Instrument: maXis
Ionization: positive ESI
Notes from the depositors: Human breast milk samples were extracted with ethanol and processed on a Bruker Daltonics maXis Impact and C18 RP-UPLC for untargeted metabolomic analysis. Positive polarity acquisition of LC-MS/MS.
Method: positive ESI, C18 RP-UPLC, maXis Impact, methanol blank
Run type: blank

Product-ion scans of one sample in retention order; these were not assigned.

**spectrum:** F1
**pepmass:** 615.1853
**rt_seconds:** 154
339.110	8;
338.108	21;
337.105	100;
301.074	16
$$$$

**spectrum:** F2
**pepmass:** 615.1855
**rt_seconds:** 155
339.107	4;
338.107	27;
337.105	100;
301.072	12
$$$$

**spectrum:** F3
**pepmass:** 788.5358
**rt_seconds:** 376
773.457	6;
733.534	6;
650.978	7;
605.554	9;
604.540	35;
604.477	6;
603.532	46;
588.835	6;
566.379	6;
538.713	6;
521.400	6;
458.015	6;
367.953	6;
354.298	13;
185.068	6;
184.073	100;
113.135	6;
98.985	6
$$$$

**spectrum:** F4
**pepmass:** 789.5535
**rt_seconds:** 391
786.595	6;
712.948	5;
676.245	5;
605.544	13;
604.541	23;
603.535	46;
585.305	7;
521.087	6;
489.025	5;
414.969	5;
414.453	5;
342.319	5;
341.326	6;
286.781	6;
263.234	6;
236.237	6;
185.080	8;
184.074	100
$$$$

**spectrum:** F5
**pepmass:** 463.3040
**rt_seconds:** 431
463.307	100;
447.241	8;
411.131	7;
343.955	10;
320.964	7;
306.924	8;
305.199	7;
299.063	7;
289.274	7;
268.894	7;
222.925	7;
215.022	9;
212.947	6;
211.016	8;
210.032	7;
203.106	7;
161.004	7;
144.017	6
$$$$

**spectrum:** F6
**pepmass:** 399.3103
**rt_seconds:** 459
399.309	100;
397.026	6;
363.111	5;
337.218	13;
330.967	5;
311.180	5;
295.706	6;
292.902	8;
284.999	5;
263.101	5;
250.257	5;
232.937	6;
228.893	6;
224.962	7;
221.002	5;
186.966	6;
178.978	5;
163.014	9
$$$$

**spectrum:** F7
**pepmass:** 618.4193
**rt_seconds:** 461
602.012	8;
558.017	19;
540.008	100;
477.995	36;
475.989	15;
455.983	18;
413.976	7;
393.973	23;
331.960	14;
329.966	10;
292.923	8;
291.939	10;
288.934	9;
287.959	8;
274.937	8;
268.989	8;
204.974	8;
125.991	10
$$$$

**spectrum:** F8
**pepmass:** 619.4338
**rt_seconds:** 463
619.438	34;
558.016	22;
541.006	6;
540.007	100;
477.987	27;
475.991	12;
457.980	10;
455.988	8;
415.972	13;
413.981	12;
393.969	24;
353.964	7;
351.965	10;
349.960	8;
337.101	7;
287.951	11;
264.266	6;
125.989	6
$$$$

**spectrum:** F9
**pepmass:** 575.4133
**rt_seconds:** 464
575.411	100;
507.017	6;
490.300	6;
441.508	6;
427.029	6;
405.271	6;
394.280	7;
394.018	7;
388.209	8;
307.204	6;
296.040	6;
247.205	6;
233.101	6;
202.083	6;
174.081	7;
155.082	6;
136.916	7;
111.041	7
$$$$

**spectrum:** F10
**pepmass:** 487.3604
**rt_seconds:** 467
487.361	100;
485.111	12;
356.186	4;
352.969	5;
346.236	4;
343.050	4;
315.187	5;
313.984	5;
312.895	5;
291.032	4;
289.010	4;
256.038	5;
245.123	4;
228.938	4;
145.970	4
$$$$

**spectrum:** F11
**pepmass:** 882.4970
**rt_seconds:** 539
882.500	28;
879.748	5;
805.424	5;
650.504	4;
606.555	9;
605.546	14;
604.542	15;
603.529	16;
577.531	4;
502.339	4;
478.328	6;
373.916	4;
307.983	5;
306.981	17;
305.982	100;
284.820	6;
283.022	21;
184.076	8
$$$$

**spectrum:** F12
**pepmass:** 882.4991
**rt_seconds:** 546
824.689	5;
715.590	8;
628.268	5;
618.521	6;
607.342	5;
604.535	11;
603.545	28;
601.516	5;
535.662	6;
306.982	17;
305.982	100;
303.998	7;
283.021	17;
282.006	7;
269.022	5;
184.074	5;
133.102	6;
95.092	6
$$$$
